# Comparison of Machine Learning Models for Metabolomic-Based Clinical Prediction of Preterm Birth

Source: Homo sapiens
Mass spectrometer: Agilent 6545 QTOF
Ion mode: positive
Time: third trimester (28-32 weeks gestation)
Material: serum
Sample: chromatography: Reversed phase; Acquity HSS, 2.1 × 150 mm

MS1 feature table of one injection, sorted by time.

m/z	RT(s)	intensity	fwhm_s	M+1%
289.089	105	3.1e3	5	10
200.128	105	5.5e2	6	-
284.110	105	8.5e2	11	-
198.148	106	1.5e3	5	-
133.051	106	8.0e2	6	-
155.068	106	1.7e3	6	-
227.052	106	4.8e2	13	-
131.001	107	2.3e3	18	-
124.991	107	1.7e3	5	-
193.997	107	1.0e3	57	-
327.095	107	5.9e2	7	-
166.048	107	5.2e2	13	-
179.079	107	8.9e2	9	-
197.078	107	7.3e2	6	-
303.036	107	5.6e2	8	-
184.028	107	4.9e2	9	-
314.120	108	6.6e2	12	-
235.048	108	3.0e3	7	-
150.022	108	6.6e2	6	-
344.133	108	5.4e2	6	-
216.132	108	5.2e2	6	-
166.084	108	4.8e2	24	-
168.123	109	7.0e2	5	-
203.139	109	8.9e2	6	-
151.096	110	1.9e3	6	-
95.026	110	9.9e2	6	-
147.052	111	5.8e2	10	-
255.084	111	1.4e3	9	-
201.073	111	1.1e3	23	-
143.067	112	2.2e3	10	-
217.098	112	1.2e3	9	-
187.057	112	1.3e3	6	-
247.113	113	5.3e2	8	-
116.016	113	1.0e3	6	-
275.109	113	1.0e3	9	-
88.932	113	9.3e2	60	-
259.078	114	1.1e3	8	-
293.147	114	2.3e3	6	-
210.074	114	1.5e3	9	-
119.090	114	6.7e2	10	-
196.094	114	2.3e3	6	-
223.105	115	2.3e3	7	-
141.072	115	1.5e3	10	-
149.037	115	7.7e2	5	-
171.020	116	2.4e3	7	-
90.091	116	1.5e3	11	-
100.076	116	1.5e3	9	-
291.167	116	6.4e2	6	-
269.185	116	1.2e3	8	-
167.002	117	1.0e3	7	-
273.094	117	8.5e2	16	-
184.094	117	5.4e2	12	-
147.002	117	1.5e3	9	-
277.059	117	1.1e3	8	-
181.058	117	5.7e2	8	-
217.038	118	7.1e2	8	-
139.034	118	3.3e3	8	-
189.013	118	2.5e3	8	-
166.040	118	8.4e2	5	-
290.092	118	7.1e2	7	-
113.523	118	2.0e3	7	-
231.017	118	8.1e2	8	-
246.206	118	7.9e2	6	-
145.034	118	6.8e2	9	-
93.010	118	6.7e2	8	-
359.067	118	5.7e2	5	-
204.123	119	1.4e3	7	-
213.092	119	1.2e3	6	-
162.057	119	5.3e2	7	-
183.063	120	8.5e2	7	-
182.079	120	1.8e3	7	-
160.097	121	5.2e2	7	-
253.118	121	7.7e2	7	-
321.141	121	5.7e2	16	-
217.154	122	2.3e3	11	-
234.133	122	2.2e3	12	-
239.077	122	8.8e2	8	-
188.128	123	5.5e2	7	-
83.085	123	5.0e2	6	-
170.154	124	7.3e2	8	-
239.175	124	5.9e2	5	-
144.048	125	2.1e3	4	-
199.058	126	3.1e3	8	-
127.073	126	1.0e3	7	-
118.046	126	5.2e2	3	-
122.097	127	1.3e3	10	-
189.043	127	1.7e3	6	-
295.157	128	1.0e3	6	-
316.136	128	6.8e2	6	-
281.090	128	5.1e2	5	-
166.047	128	5.3e2	14	-
187.094	129	3.4e3	6	-
191.079	129	2.9e3	9	10
242.100	129	6.3e2	9	-
132.053	130	6.6e2	6	-
101.060	130	6.9e2	6	-
90.008	131	6.0e2	19	-
240.084	131	8.6e2	9	-
227.052	131	6.3e2	8	-
289.125	131	5.4e2	17	-
162.091	132	8.7e2	7	-
155.001	132	1.5e3	7	-
210.074	132	5.0e2	19	-
247.049	132	1.4e3	6	-
98.518	132	6.5e2	7	-
124.028	133	1.4e3	6	-
139.036	133	1.1e3	9	-
186.074	133	7.5e2	7	-
99.044	133	1.2e3	6	-
320.095	133	8.3e2	8	-
157.047	134	1.7e3	7	-
98.059	134	5.0e2	6	-
171.063	135	1.9e3	21	-
228.066	135	6.0e2	9	-
204.123	135	8.3e2	7	-
88.509	135	4.8e2	8	-
216.196	137	6.0e2	7	-
143.067	138	3.4e3	6	-
247.129	138	5.2e2	9	-
237.112	138	5.5e2	6	-
203.089	139	5.1e2	12	-
214.118	140	1.1e3	9	-
132.004	141	2.9e3	176	-
155.068	141	5.1e2	8	-
149.020	141	6.0e2	8	-
182.985	142	1.2e3	95	-
160.097	142	7.8e2	6	-
164.032	143	9.2e2	6	-
188.127	143	5.9e2	8	-
229.104	144	7.1e2	16	-
130.086	144	2.7e3	6	-
111.091	145	1.3e3	5	-
192.065	145	6.1e2	9	-
164.920	145	5.0e2	59	-
157.095	145	2.2e3	5	-
227.186	146	1.2e3	10	-
136.075	146	1.1e3	6	-
217.099	146	5.8e2	10	-
235.137	146	4.9e2	10	-
305.085	146	7.1e2	9	-
209.092	147	3.1e3	7	-
201.073	147	1.7e3	7	-
163.034	147	1.7e3	6	-
168.063	147	8.8e2	9	-
247.105	147	5.8e2	14	-
202.144	147	1.3e3	7	-
215.053	147	7.2e2	12	-
365.167	147	4.9e2	11	-
152.068	148	1.2e3	9	-
226.105	149	7.1e2	7	-
275.109	149	6.5e2	20	-
172.097	149	1.3e3	13	-
243.083	150	1.2e3	13	-
283.165	150	1.3e3	14	-
122.087	150	8.3e2	7	-
102.046	151	7.1e2	7	-
149.059	151	3.0e3	7	-
471.230	151	8.7e2	7	-
185.079	151	1.6e3	16	-
105.070	151	8.3e2	7	-
225.123	151	7.1e2	13	-
182.079	151	5.0e2	19	-
167.068	151	4.9e2	10	-
280.091	152	1.4e3	4	-
282.119	152	1.0e3	4	-
250.038	152	7.7e2	7	-
77.039	152	1.5e3	7	-
118.065	152	5.6e2	7	-
210.050	152	2.8e3	7	-
188.069	152	2.7e3	5	21
91.054	152	2.1e3	7	-
119.072	152	6.2e2	6	-
191.079	152	5.5e2	9	-
324.160	153	1.2e3	7	-
296.080	153	6.0e2	8	-
93.070	153	1.1e3	7	-
279.131	153	6.9e2	6	-
310.127	153	6.3e2	15	-
229.068	154	1.4e3	13	-
199.058	154	2.1e3	11	-
328.138	154	1.4e3	21	-
118.047	154	6.3e2	4	-
98.060	154	5.8e2	8	-
273.094	154	5.3e2	12	-
265.154	154	6.8e2	5	-
262.084	155	5.0e2	13	-
175.107	155	7.1e2	10	-
189.043	155	9.2e2	6	-
92.536	156	4.9e2	5	-
221.089	156	5.1e2	15	-
222.128	157	4.9e2	9	-
221.126	157	8.5e2	5	-
184.028	158	8.3e2	7	-
224.089	158	1.0e3	8	-
228.092	158	5.0e2	21	-
203.053	159	1.3e3	9	-
90.028	159	8.1e2	7	-
90.976	159	5.7e2	90	-
216.054	160	5.6e2	8	-
158.118	160	1.5e3	6	-
215.125	160	5.4e2	5	-
122.964	160	8.5e2	196	-
114.091	161	1.8e3	8	-
240.101	161	6.4e2	13	-
285.178	161	2.4e3	6	14
204.123	161	9.8e2	6	-
173.080	161	8.0e2	12	-
156.089	162	5.6e2	9	-
125.071	162	1.2e3	5	-
106.041	162	5.3e2	5	-
170.081	163	7.0e2	8	-
180.101	163	8.8e2	5	-
190.143	164	6.2e2	5	-
187.094	164	1.1e3	6	-
270.144	164	5.2e2	5	-
139.007	165	5.2e2	5	-
146.041	165	7.1e2	6	-
186.074	165	9.5e2	6	-
125.060	166	1.5e3	4	-
186.956	166	8.5e2	102	-
120.531	167	1.0e3	5	-
326.243	167	6.6e2	7	-
164.068	168	1.1e3	9	-
168.063	168	2.8e3	5	-
205.095	168	8.4e2	7	-
185.042	168	7.7e2	7	-
334.173	168	1.5e3	5	-
224.127	169	8.7e2	8	-
240.084	169	8.3e2	9	-
307.162	169	1.6e3	6	-
299.159	170	1.1e3	5	-
321.141	170	2.8e3	7	15
185.078	170	2.0e3	7	-
216.123	170	5.4e2	4	-
218.174	171	6.8e2	3	-
320.157	171	1.6e3	5	-
147.053	171	9.7e2	9	-
221.089	171	8.1e2	6	-
207.088	172	8.0e2	5	-
130.065	172	7.2e2	13	-
171.063	172	2.0e3	5	-
229.069	172	1.7e3	6	-
123.092	172	1.2e3	26	-
217.087	172	1.2e3	2	-
215.089	172	9.9e2	6	-
167.068	173	2.2e3	5	-
224.090	173	1.2e3	8	-
212.128	173	7.3e2	11	-
152.107	173	5.5e2	4	-
200.071	174	1.9e3	4	-
302.147	174	1.5e3	6	22
128.951	174	1.2e3	198	-
319.137	174	6.1e2	7	-
244.154	174	1.5e3	3	-
194.079	175	1.1e3	5	-
102.091	176	2.9e3	5	-
209.079	176	1.2e3	6	-
198.074	176	6.1e2	5	-
164.068	176	2.0e3	6	-
126.091	176	6.9e2	5	-
107.541	176	4.9e2	3	-
167.013	177	5.0e2	74	-
219.054	177	1.5e3	4	-
279.074	177	1.6e3	4	-
181.047	178	2.2e3	6	-
117.039	178	1.3e3	5	-
155.068	178	1.0e3	9	-
116.070	178	2.9e3	5	-
273.094	178	1.1e3	6	-
264.613	178	6.1e2	4	-
125.107	179	2.3e3	5	-
220.118	179	1.2e3	4	-
108.080	179	8.3e2	4	-
206.139	179	2.3e3	4	-
242.100	179	1.5e3	5	-
379.710	179	8.7e2	3	38
147.031	179	1.2e3	51	-
180.063	179	1.2e3	10	-
211.094	180	2.1e3	8	-
395.177	180	7.3e2	6	-
176.068	180	6.1e2	4	-
337.172	180	7.8e2	10	-
121.520	180	6.2e2	4	-
231.084	180	2.2e3	5	-
207.024	180	7.9e2	5	-
245.099	181	3.1e3	4	-
305.120	181	1.8e3	6	-
223.107	181	5.9e2	3	-
309.141	181	4.9e2	6	-
437.311	181	1.3e3	4	-
289.125	181	8.5e2	5	-
214.143	181	6.1e2	3	-
210.074	181	5.2e2	13	-
226.104	182	2.0e3	5	-
61.007	182	1.0e3	51	-
146.118	182	6.6e2	4	-
257.149	183	5.1e2	5	-
238.107	183	7.8e2	5	-
241.104	183	4.8e2	18	-
257.099	184	1.8e3	9	-
167.067	184	1.8e3	5	-
130.527	184	7.7e2	4	-
110.010	184	5.8e2	15	-
176.073	184	1.3e3	5	-
151.039	184	7.4e2	4	-
201.073	185	2.2e3	6	-
432.223	185	1.4e3	4	-
271.041	185	9.8e2	3	-
293.147	185	5.6e2	5	-
189.074	185	4.9e2	9	-
185.079	185	2.2e3	5	-
158.002	185	1.3e3	128	-
239.089	185	1.2e3	4	-
279.131	185	9.1e2	12	-
156.036	185	4.9e2	3	-
169.097	185	1.4e3	4	-
144.102	186	9.5e2	5	-
259.115	186	7.4e2	9	-
194.117	186	5.2e2	34	-
175.097	187	6.5e2	4	-
244.190	187	6.0e2	5	-
263.080	188	1.2e3	3	-
155.065	188	6.2e2	3	-
129.554	188	5.8e2	3	-
109.042	188	6.3e2	3	-
170.996	188	5.0e2	3	-
87.028	188	8.7e2	5	-
282.131	188	4.9e2	4	-
107.541	189	8.8e2	5	-
110.060	189	5.9e2	5	-
133.052	189	9.0e2	4	-
144.081	189	7.2e2	6	-
219.054	189	3.4e3	5	8
84.959	189	1.8e3	178	-
224.090	189	1.7e3	8	-
183.064	190	2.0e3	7	-
263.136	190	5.9e2	4	-
207.024	190	1.2e3	6	-
332.206	190	7.4e2	3	-
159.089	190	5.8e2	6	-
213.073	190	2.3e3	7	-
195.110	191	2.7e3	4	13
227.139	191	2.6e3	4	-
242.100	191	1.1e3	4	-
178.122	191	8.4e2	6	-
471.230	191	5.9e2	3	-
100.112	191	8.8e2	5	-
277.124	191	6.6e2	7	-
146.118	192	1.0e3	5	-
287.109	192	9.0e2	5	-
176.128	192	6.4e2	6	-
104.008	192	5.8e2	114	-
193.084	192	7.6e2	4	-
185.128	192	2.2e3	4	-
348.189	192	5.6e2	4	-
255.134	193	1.0e3	4	-
239.031	193	5.4e2	4	-
168.101	193	5.7e2	12	-
237.123	193	5.4e2	6	-
208.095	194	3.0e3	11	-
380.253	194	7.7e2	4	-
81.521	194	1.2e3	48	-
165.053	194	5.1e2	5	-
143.070	194	9.8e2	4	-
215.089	195	2.7e3	4	12
96.960	195	5.7e2	114	-
68.993	195	3.3e3	196	-
214.143	195	1.4e3	3	-
183.099	195	7.7e2	3	-
221.091	195	5.7e2	6	-
276.143	195	9.7e2	5	-
268.116	196	3.1e3	11	-
140.107	196	3.1e3	4	11
165.112	196	1.3e3	3	-
237.084	196	1.3e3	4	-
164.068	196	8.8e2	7	-
222.144	196	6.5e2	5	-
283.165	196	1.8e3	12	-
220.146	196	1.6e3	4	-
335.156	196	9.7e2	7	-
175.034	196	7.3e2	5	-
257.099	197	2.5e3	6	-
189.076	197	1.5e3	4	-
244.128	197	7.0e2	3	-
185.115	197	2.0e3	4	-
222.112	197	4.9e2	10	-
250.105	198	1.8e3	4	-
101.949	198	7.2e2	125	-
194.079	198	7.0e2	5	-
142.976	198	5.5e2	52	-
209.079	199	2.7e3	4	-
191.093	199	1.4e3	3	-
187.077	199	7.8e2	3	-
243.120	199	9.3e2	5	-
184.133	199	6.0e2	8	-
152.107	199	5.8e2	3	-
181.084	199	3.1e3	5	-
192.099	199	5.9e2	4	-
211.094	200	2.5e3	15	-
199.058	200	2.3e3	5	-
